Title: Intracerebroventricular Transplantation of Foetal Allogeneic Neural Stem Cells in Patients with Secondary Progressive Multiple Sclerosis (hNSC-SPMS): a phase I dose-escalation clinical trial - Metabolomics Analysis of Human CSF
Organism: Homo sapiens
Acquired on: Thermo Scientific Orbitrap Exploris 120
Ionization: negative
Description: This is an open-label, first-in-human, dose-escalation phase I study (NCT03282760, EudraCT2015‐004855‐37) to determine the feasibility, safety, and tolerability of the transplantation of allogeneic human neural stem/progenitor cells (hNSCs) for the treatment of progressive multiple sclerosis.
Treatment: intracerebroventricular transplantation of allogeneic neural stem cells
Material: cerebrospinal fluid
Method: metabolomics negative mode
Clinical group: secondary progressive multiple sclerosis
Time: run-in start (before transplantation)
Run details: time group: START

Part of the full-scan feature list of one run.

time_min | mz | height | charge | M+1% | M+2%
0.73 | 624.9318 | 2.9e5 | - | - | -
0.73 | 712.9633 | 2.8e5 | - | - | -
0.73 | 778.9345 | 2.6e5 | - | - | -
0.73 | 596.9371 | 2.5e5 | - | - | -
0.73 | 585.9652 | 2.3e5 | - | - | -
0.73 | 870.9401 | 2.3e5 | - | - | -
0.73 | 414.0065 | 2.2e5 | - | - | -
0.73 | 332.0034 | 2.2e5 | - | - | -
0.73 | 746.4223 | 2.0e5 | - | - | -
0.74 | 884.9565 | 6.6e5 | - | - | -
0.74 | 662.9086 | 6.3e5 | - | - | -
0.74 | 517.9572 | 3.5e5 | - | - | -
0.74 | 788.9379 | 2.9e5 | - | - | -
0.74 | 758.9085 | 2.5e5 | - | - | -
0.74 | 671.9045 | 2.3e5 | - | - | -
0.74 | 537.4497 | 2.2e5 | - | - | -
0.74 | 428.9770 | 2.2e5 | - | - | -
0.74 | 924.8911 | 1.7e5 | - | - | -
0.74 | 556.9442 | 1.1e6 | - | - | -
0.74 | 91.0221 | 1.1e6 | - | - | -
0.74 | 75.0088 | 1.0e6 | - | - | -
0.74 | 671.9330 | 6.6e5 | 2 | 45 | -
0.74 | 100.9856 | 6.6e5 | - | - | -
0.74 | 630.9598 | 5.2e5 | - | - | -
0.74 | 562.9258 | 2.7e5 | - | - | -
0.74 | 818.9270 | 2.4e5 | - | - | -
0.74 | 138.9989 | 2.4e5 | - | - | -
0.74 | 869.9288 | 2.2e5 | - | - | -
0.74 | 544.9635 | 2.2e5 | - | - | -
0.74 | 412.9456 | 1.9e5 | - | - | -
0.74 | 789.8777 | 1.8e5 | - | - | -
0.74 | 894.9012 | 1.7e5 | - | - | -
0.74 | 314.0780 | 1.5e5 | - | - | -
0.74 | 622.9161 | 1.1e6 | 1 | 31 | -
0.74 | 744.9115 | 7.6e5 | - | - | -
0.74 | 528.9323 | 6.5e5 | - | - | -
0.74 | 548.9286 | 4.5e5 | - | - | -
0.74 | 594.9898 | 4.4e5 | - | - | -
0.74 | 847.9202 | 3.0e5 | - | - | -
0.74 | 369.9802 | 2.8e5 | - | - | -
0.74 | 429.0231 | 2.2e5 | - | - | -
0.74 | 912.8810 | 2.1e5 | - | - | -
0.74 | 650.8998 | 2.0e5 | - | - | -
0.74 | 630.9031 | 1.9e5 | - | - | -
0.74 | 856.9446 | 1.8e5 | - | - | -
0.74 | 578.9538 | 1.5e5 | - | - | -
0.75 | 466.9538 | 5.2e5 | - | - | -
0.75 | 589.9303 | 5.1e5 | - | - | -
0.75 | 640.4581 | 4.7e5 | - | - | -
0.75 | 683.9138 | 4.3e5 | - | - | -
0.75 | 642.9123 | 4.0e5 | - | - | -
0.75 | 100.0097 | 3.8e5 | - | - | -
0.75 | 483.9658 | 3.6e5 | - | - | -
0.75 | 585.9362 | 3.5e5 | - | - | -
0.75 | 667.9390 | 3.5e5 | - | - | -
0.75 | 638.9196 | 3.4e5 | - | - | -
0.75 | 658.0002 | 3.3e5 | - | - | -
0.75 | 850.8755 | 3.1e5 | - | - | -
0.75 | 656.9107 | 3.0e5 | - | - | -
0.75 | 697.9118 | 3.0e5 | - | - | -
0.75 | 806.9185 | 2.9e5 | - | - | -
0.75 | 693.4400 | 2.9e5 | - | - | -
0.75 | 720.9213 | 2.8e5 | - | - | -
0.75 | 577.9207 | 2.6e5 | - | - | -
0.75 | 648.4735 | 2.6e5 | - | - | -
0.75 | 701.4555 | 2.6e5 | - | - | -
0.75 | 820.9165 | 2.6e5 | - | - | -
0.75 | 779.9140 | 2.5e5 | - | - | -
0.75 | 582.9220 | 2.5e5 | - | - | -
0.75 | 634.8966 | 2.2e5 | - | - | -
0.75 | 654.8932 | 2.1e5 | - | - | -
0.75 | 560.9090 | 2.0e5 | - | - | -
0.75 | 597.9170 | 2.0e5 | - | - | -
0.75 | 604.9347 | 2.0e5 | - | - | -
0.75 | 754.4379 | 2.0e5 | - | - | -
0.75 | 812.8976 | 1.9e5 | - | - | -
0.75 | 559.4626 | 1.8e5 | - | - | -
0.75 | 876.9132 | 1.7e5 | - | - | -
0.75 | 704.9192 | 1.3e6 | 1 | 32 | -
0.75 | 557.9535 | 1.1e6 | - | - | -
0.75 | 610.9354 | 8.7e5 | - | - | -
0.75 | 360.9895 | 8.1e5 | - | - | -
0.75 | 844.9639 | 7.4e5 | 1 | 25 | -
0.75 | 182.0128 | 6.3e5 | - | - | -
0.75 | 810.8834 | 6.2e5 | - | - | -
0.75 | 142.9962 | 5.8e5 | - | - | -
0.75 | 892.8865 | 5.0e5 | - | - | -
0.75 | 908.9180 | 4.7e5 | - | - | -
0.75 | 591.9472 | 4.6e5 | 2 | 45 | -
0.75 | 614.9290 | 4.0e5 | - | - | -
0.75 | 565.9400 | 3.7e5 | - | - | -
0.75 | 635.9629 | 3.6e5 | - | - | -
0.75 | 644.9291 | 3.6e5 | - | - | -
0.75 | 767.9338 | 3.5e5 | - | - | -
0.75 | 741.9273 | 3.2e5 | - | - | -
0.75 | 546.4744 | 3.1e5 | - | - | -
0.75 | 611.4373 | 2.9e5 | - | - | -
0.75 | 734.9470 | 2.9e5 | - | - | -
0.75 | 558.4549 | 2.8e5 | - | - | -
0.75 | 794.9098 | 2.8e5 | - | - | -
0.75 | 720.8932 | 2.7e5 | - | - | -
0.75 | 509.9438 | 2.6e5 | - | - | -
0.75 | 669.4791 | 2.5e5 | - | - | -
0.75 | 818.8991 | 2.4e5 | - | - | -
0.75 | 475.9503 | 2.2e5 | - | - | -
0.75 | 658.9760 | 2.2e5 | - | - | -
0.75 | 750.8939 | 1.8e5 | - | - | -
0.75 | 653.4464 | 1.5e5 | - | - | -
0.75 | 766.4192 | 1.4e5 | - | - | -
0.75 | 236.0652 | 1.2e5 | - | - | -
0.76 | 565.9689 | 1.4e6 | - | - | -
0.76 | 545.9727 | 1.1e6 | - | - | -
0.76 | 182.9887 | 9.4e5 | - | - | -
0.76 | 826.9147 | 6.4e5 | - | - | -
0.76 | 632.9487 | 6.4e5 | - | - | -
0.76 | 329.9877 | 4.8e5 | - | - | -
0.76 | 685.9309 | 4.5e5 | - | - | -
0.76 | 538.9649 | 4.2e5 | - | - | -
0.76 | 741.9557 | 3.9e5 | - | - | -
0.76 | 772.9066 | 3.1e5 | - | - | -
0.76 | 675.8979 | 3.0e5 | 1 | 67 | -
0.76 | 190.9550 | 2.3e5 | - | - | -
0.76 | 544.9347 | 2.2e5 | - | - | -
0.76 | 842.8885 | 2.1e5 | - | - | -
0.76 | 974.8891 | 2.1e5 | - | - | -
0.76 | 397.9751 | 1.8e5 | - | - | -
0.76 | 241.0564 | 1.6e5 | - | - | -
0.76 | 592.0284 | 1.4e5 | - | - | -
0.76 | 248.9855 | 1.2e5 | - | - | -
0.76 | 577.9494 | 9.5e5 | - | - | -
0.76 | 524.9675 | 7.9e5 | - | - | -
0.76 | 630.9318 | 6.6e5 | - | - | -
0.76 | 548.9569 | 6.0e5 | - | - | -
0.76 | 757.9006 | 4.8e5 | - | - | -
0.76 | 553.9882 | 4.1e5 | - | - | -
0.76 | 566.4707 | 3.9e5 | - | - | -
0.76 | 278.9865 | 3.6e5 | - | - | -
0.76 | 573.9556 | 3.5e5 | - | - | -
0.76 | 681.4595 | 3.5e5 | - | - | -
0.76 | 884.8994 | 3.0e5 | - | - | -
0.76 | 601.9105 | 2.8e5 | - | - | -
0.76 | 717.9071 | 2.1e5 | - | - | -
0.76 | 628.9801 | 2.0e5 | - | - | -
0.76 | 840.9102 | 1.7e5 | - | - | -
0.77 | 606.9705 | 1.3e6 | - | - | -
0.77 | 659.9524 | 1.1e6 | - | - | -
0.77 | 868.9251 | 8.2e5 | - | - | -
0.77 | 668.9772 | 6.7e5 | - | - | -
0.77 | 504.9712 | 6.2e5 | - | - | -
0.77 | 536.9479 | 6.1e5 | - | - | -
0.77 | 724.9155 | 4.6e5 | - | - | -
0.77 | 664.9253 | 4.3e5 | - | - | -
0.77 | 495.9465 | 3.5e5 | - | - | -
0.77 | 736.8961 | 3.4e5 | - | - | -
0.77 | 777.8971 | 3.0e5 | - | - | -
0.77 | 619.4527 | 2.6e5 | - | - | -
0.77 | 524.9386 | 2.2e5 | - | - | -
0.77 | 487.9306 | 2.1e5 | - | - | -
0.77 | 834.8446 | 1.8e5 | - | - | -
0.77 | 806.8910 | 1.8e5 | - | - | -
0.77 | 532.9548 | 1.6e5 | - | - | -
0.77 | 878.8679 | 1.2e5 | - | - | -
0.77 | 569.9339 | 6.6e5 | 2 | 35 | -
0.77 | 618.9228 | 3.5e5 | - | - | -
0.77 | 507.9270 | 3.4e5 | - | - | -
0.77 | 700.9255 | 3.2e5 | - | - | -
0.77 | 871.8821 | 2.5e5 | - | - | -
0.77 | 631.4333 | 2.5e5 | - | - | -
0.77 | 580.4680 | 2.5e5 | - | - | -
0.77 | 695.8943 | 2.4e5 | - | - | -
0.77 | 640.9358 | 2.3e5 | - | - | -
0.78 | 798.9030 | 3.3e5 | 1 | 68 | -
0.78 | 716.8998 | 3.3e5 | - | - | -
0.78 | 652.4386 | 2.9e5 | - | - | -
0.78 | 713.4366 | 2.6e5 | - | - | -
0.78 | 479.9782 | 2.2e5 | - | - | -
0.78 | 564.8738 | 2.0e5 | - | - | -
0.78 | 785.8844 | 2.0e5 | - | - | -
0.78 | 859.9011 | 1.9e5 | - | - | -
0.78 | 612.4448 | 1.6e5 | - | - | -
0.78 | 693.9182 | 1.5e5 | - | - | -
0.78 | 651.9371 | 9.4e5 | - | - | -
0.78 | 712.9348 | 6.7e5 | - | - | -
0.78 | 721.9589 | 6.0e5 | 2 | 44 | -
0.78 | 765.9170 | 4.7e5 | - | - | -
0.78 | 728.8804 | 4.6e5 | - | - | -
0.78 | 581.9147 | 4.0e5 | - | - | -
0.78 | 655.9586 | 2.9e5 | - | - | -
0.78 | 732.9024 | 2.8e5 | - | - | -
0.78 | 690.9034 | 2.5e5 | - | - | -
0.78 | 712.9062 | 2.4e5 | - | - | -
0.78 | 734.4416 | 2.4e5 | - | - | -
0.78 | 145.0983 | 2.2e5 | - | - | -
0.78 | 818.8702 | 2.1e5 | - | - | -
0.78 | 830.8794 | 1.9e5 | - | - | -
0.78 | 615.9080 | 1.8e5 | - | - | -
0.78 | 664.4193 | 1.7e5 | - | - | -
0.78 | 921.9067 | 1.6e5 | - | - | -
0.78 | 855.9086 | 1.6e5 | - | - | -
0.78 | 552.9906 | 1.4e5 | - | - | -
0.78 | 924.8911 | 1.3e5 | - | - | -
0.78 | 639.9565 | 1.2e6 | - | - | -
0.78 | 586.9743 | 1.1e6 | - | - | -
0.78 | 618.9509 | 1.0e6 | - | - | -
0.78 | 647.9716 | 7.9e5 | - | - | -
0.78 | 692.9386 | 7.9e5 | - | - | -
0.78 | 700.9539 | 6.3e5 | - | - | -
0.78 | 774.9416 | 4.8e5 | - | - | -
0.78 | 620.9679 | 4.3e5 | - | - | -
0.78 | 679.9198 | 3.8e5 | - | - | -
0.78 | 746.9280 | 3.5e5 | - | - | -
0.78 | 659.9249 | 3.4e5 | 1 | 65 | -
0.78 | 578.4512 | 3.1e5 | - | - | -
0.78 | 861.9176 | 2.5e5 | - | - | -
0.78 | 782.9576 | 2.5e5 | - | - | -
0.78 | 697.9934 | 2.5e5 | - | - | -
0.78 | 873.8981 | 2.3e5 | - | - | -
0.78 | 660.9566 | 2.1e5 | - | - | -
0.78 | 808.9352 | 1.6e5 | - | - | -
0.78 | 521.9245 | 1.4e5 | - | - | -
0.78 | 790.9480 | 1.4e5 | - | - | -
0.78 | 561.9813 | 1.3e5 | - | - | -
0.78 | 828.4261 | 1.3e5 | - | - | -
0.79 | 786.9221 | 1.2e6 | 1 | 31 | -
0.79 | 627.9759 | 9.4e5 | 2 | 41 | -
0.79 | 733.9403 | 7.1e5 | - | - | -
0.79 | 227.1013 | 4.9e5 | - | - | -
0.79 | 673.9500 | 4.6e5 | - | - | -
0.79 | 827.9226 | 4.5e5 | - | - | -
0.79 | 696.9324 | 4.4e5 | - | - | -
0.79 | 607.4722 | 3.8e5 | - | - | -
0.79 | 794.9375 | 3.7e5 | - | - | -
0.79 | 839.9040 | 3.6e5 | - | - | -
0.79 | 803.9596 | 3.3e5 | - | - | -
0.79 | 672.9708 | 3.3e5 | - | - | -
0.79 | 594.9613 | 2.8e5 | - | - | -
0.79 | 791.8954 | 2.6e5 | - | - | -
0.79 | 909.9239 | 2.5e5 | - | - | -
0.79 | 702.9709 | 2.4e5 | - | - | -
0.79 | 587.9538 | 2.3e5 | - | - | -
0.79 | 753.9082 | 2.2e5 | - | - | -
0.79 | 608.9002 | 2.0e5 | - | - | -
0.79 | 607.9493 | 2.0e5 | - | - | -
0.79 | 811.8889 | 1.9e5 | - | - | -
0.79 | 860.9377 | 1.9e5 | - | - | -
0.79 | 770.9475 | 1.7e5 | - | - | -
0.79 | 933.8868 | 1.5e5 | - | - | -
0.79 | 143.0212 | 9.2e5 | - | - | -
0.79 | 485.0033 | 7.6e5 | 1 | 15 | -
0.79 | 579.9666 | 5.5e5 | - | - | -
0.79 | 753.9362 | 5.0e5 | - | - | -
0.79 | 688.9730 | 4.6e5 | - | - | -
0.79 | 614.9580 | 4.1e5 | - | - | -
0.79 | 815.9430 | 3.6e5 | - | - | -
0.79 | 708.9404 | 3.1e5 | - | - | -
0.79 | 729.9467 | 2.9e5 | - | - | -
0.79 | 726.9324 | 2.8e5 | - | - | -
0.79 | 688.9453 | 2.8e5 | - | - | -
0.79 | 782.9288 | 2.6e5 | - | - | -
0.79 | 649.0094 | 2.3e5 | - | - | -
0.79 | 885.9613 | 1.7e5 | - | - | -
0.79 | 689.4754 | 1.7e5 | - | - | -
0.79 | 544.9348 | 1.6e5 | - | - | -
0.79 | 113.9935 | 1.5e5 | - | - | -
0.79 | 900.9009 | 1.4e5 | - | - | -
0.79 | 559.4625 | 1.2e5 | - | - | -
0.79 | 185.0431 | 1.1e5 | - | - | -
0.80 | 403.0001 | 8.6e5 | - | - | -
0.80 | 663.9179 | 5.6e5 | - | - | -
0.80 | 567.0062 | 4.6e5 | - | - | -
0.80 | 647.9437 | 3.7e5 | 1 | 53 | -
0.80 | 661.9696 | 3.4e5 | 2 | 46 | -
0.80 | 729.9752 | 2.5e5 | - | - | -
0.80 | 823.9306 | 2.4e5 | - | - | -
0.80 | 754.9733 | 2.3e5 | - | - | -
0.80 | 749.9440 | 2.3e5 | - | - | -
0.80 | 505.4730 | 2.1e5 | - | - | -
0.80 | 470.9875 | 2.0e5 | - | - | -
0.80 | 600.4644 | 1.8e5 | - | - | -
0.80 | 672.9118 | 1.5e5 | - | - | -
0.80 | 627.9357 | 1.3e5 | - | - | -
0.80 | 606.9419 | 4.2e5 | - | - | -
0.80 | 802.8960 | 3.2e5 | - | - | -
0.80 | 681.9376 | 1.7e5 | - | - | -
0.80 | 255.1074 | 1.6e5 | - | - | -
0.80 | 754.9150 | 1.2e5 | - | - | -
0.80 | 464.9592 | 1.2e5 | - | - | -
0.80 | 248.9855 | 1.1e5 | - | - | -
0.81 | 426.9614 | 7.3e5 | - | - | -
0.81 | 590.9676 | 7.0e5 | - | - | -
0.81 | 654.9213 | 2.8e5 | - | - | -
0.81 | 760.8854 | 1.9e5 | - | - | -
0.81 | 536.9194 | 1.9e5 | - | - | -
0.81 | 650.8987 | 1.9e5 | - | - | -
0.81 | 494.9489 | 1.7e5 | - | - | -
0.81 | 611.9146 | 1.6e5 | - | - | -
0.81 | 532.9258 | 3.5e5 | - | - | -
0.81 | 120.0316 | 2.8e5 | - | - | -
0.81 | 768.8725 | 2.6e5 | - | - | -
0.81 | 638.8901 | 2.1e5 | - | - | -
0.81 | 196.9834 | 1.2e5 | - | - | -
0.81 | 397.9751 | 9.9e4 | - | - | -
0.82 | 434.9486 | 1.4e6 | 1 | 9 | -
0.82 | 156.9909 | 7.0e5 | - | - | -
0.82 | 262.9552 | 6.3e5 | - | - | -
0.82 | 384.9507 | 4.1e5 | - | - | -
0.82 | 580.9055 | 4.1e5 | - | - | -
0.82 | 502.9361 | 3.0e5 | - | - | -
0.82 | 572.9183 | 2.6e5 | - | - | -
0.82 | 752.8414 | 1.9e5 | - | - | -
0.82 | 593.8953 | 1.6e5 | - | - | -
0.82 | 744.8543 | 1.4e5 | - | - | -
0.82 | 678.8817 | 1.4e5 | - | - | -
0.82 | 596.8794 | 1.2e5 | - | - | -
0.82 | 776.8021 | 1.2e5 | - | - | -
0.82 | 160.0378 | 1.2e5 | - | - | -
0.82 | 648.8933 | 1.1e5 | - | - | -
0.82 | 533.9047 | 9.9e4 | - | - | -
0.82 | 474.9411 | 8.1e5 | - | - | -
0.82 | 540.9129 | 6.7e5 | - | - | -
0.82 | 344.9582 | 5.3e5 | - | - | -
0.82 | 215.0328 | 4.6e5 | - | - | -
0.82 | 646.8774 | 4.2e5 | - | - | -
0.82 | 450.9226 | 3.6e5 | - | - | -
0.82 | 302.9477 | 3.4e5 | - | - | -
0.82 | 604.8668 | 2.7e5 | - | - | -
0.82 | 686.8698 | 2.5e5 | - | - | -
0.82 | 556.8869 | 2.4e5 | - | - | -
0.82 | 94.9806 | 2.4e5 | - | - | -
0.82 | 173.0091 | 2.1e5 | - | - | -
0.82 | 208.9859 | 2.1e5 | - | - | -
0.82 | 694.7997 | 1.8e5 | - | - | -
0.82 | 662.8513 | 1.7e5 | - | - | -
0.82 | 129.0194 | 1.6e5 | - | - | -
0.82 | 580.8479 | 1.6e5 | - | - | -
0.82 | 526.8974 | 1.5e5 | - | - | -
0.82 | 620.8407 | 1.5e5 | - | - | -
0.82 | 386.9428 | 1.4e5 | - | - | -
0.82 | 412.9458 | 1.4e5 | - | - | -
0.82 | 632.8612 | 1.3e5 | - | - | -
0.82 | 518.9100 | 1.3e5 | - | - | -
0.82 | 114.9803 | 1.2e5 | - | - | -
0.82 | 702.8439 | 1.1e5 | - | - | -
0.82 | 452.9382 | 1.1e5 | - | - | -
0.82 | 112.9880 | 1.0e5 | - | - | -
0.82 | 142.9752 | 9.6e4 | - | - | -
0.82 | 100.9336 | 8.5e4 | - | - | -
0.82 | 370.9351 | 8.5e4 | - | - | -
0.83 | 352.9454 | 1.4e6 | 1 | 7 | -
0.83 | 392.9380 | 9.3e5 | 1 | 8 | -
0.83 | 458.9098 | 6.6e5 | - | - | -
0.83 | 564.8741 | 4.5e5 | - | - | -
0.83 | 173.1044 | 4.1e5 | - | - | -
0.83 | 420.9329 | 3.1e5 | - | - | -
0.83 | 670.8386 | 2.8e5 | - | - | -
0.83 | 378.9223 | 2.3e5 | - | - | -
0.83 | 460.9254 | 2.2e5 | - | - | -
0.83 | 408.9119 | 2.1e5 | - | - | -
0.83 | 490.9151 | 2.0e5 | - | - | -
0.83 | 506.8322 | 2.0e5 | - | - | -
0.83 | 474.8837 | 2.0e5 | - | - | -
0.83 | 514.8762 | 2.0e5 | - | - | -
0.83 | 102.9568 | 1.8e5 | - | - | -
0.83 | 444.8942 | 1.7e5 | - | - | -
0.83 | 604.8094 | 1.6e5 | - | - | -
0.83 | 710.8310 | 1.6e5 | - | - | -
0.83 | 824.7251 | 1.4e5 | - | - | -
0.83 | 538.8374 | 1.2e5 | - | - | -
0.83 | 840.7563 | 1.2e5 | - | - | -
0.83 | 686.8124 | 1.1e5 | - | - | -
0.83 | 248.9394 | 1.1e5 | - | - | -
0.83 | 176.9837 | 1.0e5 | - | - | -
0.83 | 566.8900 | 1.0e5 | - | - | -
0.83 | 476.8994 | 8.8e4 | - | - | -
0.83 | 180.9521 | 8.5e4 | - | - | -
0.83 | 145.0619 | 8.4e4 | - | - | -
0.83 | 185.0908 | 8.2e4 | - | - | -
0.83 | 310.9350 | 1.2e6 | - | - | -
0.83 | 376.9066 | 7.3e5 | - | - | -
0.83 | 416.8992 | 5.3e5 | - | - | -
0.83 | 272.9581 | 4.9e5 | - | - | -
0.83 | 482.8711 | 4.6e5 | - | - | -
0.83 | 498.9024 | 4.5e5 | - | - | -
0.83 | 244.9631 | 4.4e5 | - | - | -
0.83 | 588.8354 | 3.9e5 | - | - | -
0.83 | 368.9193 | 3.4e5 | - | - | -
0.83 | 612.7965 | 3.3e5 | - | - | -
0.83 | 268.9244 | 3.0e5 | - | - | -
0.83 | 522.8636 | 2.9e5 | - | - | -
0.83 | 338.9298 | 2.5e5 | - | - | -
0.83 | 392.8807 | 2.2e5 | - | - | -
0.83 | 546.8248 | 2.1e5 | - | - | -
0.83 | 628.8280 | 2.0e5 | - | - | -
0.83 | 734.7921 | 1.8e5 | - | - | -
0.83 | 652.7890 | 1.6e5 | - | - | -
0.83 | 296.9193 | 1.5e5 | - | - | -
0.83 | 432.8732 | 1.5e5 | - | - | -
0.83 | 718.7609 | 1.4e5 | - | - | -
0.83 | 144.9754 | 1.4e5 | - | - | -
0.83 | 93.0207 | 1.3e5 | - | - | -
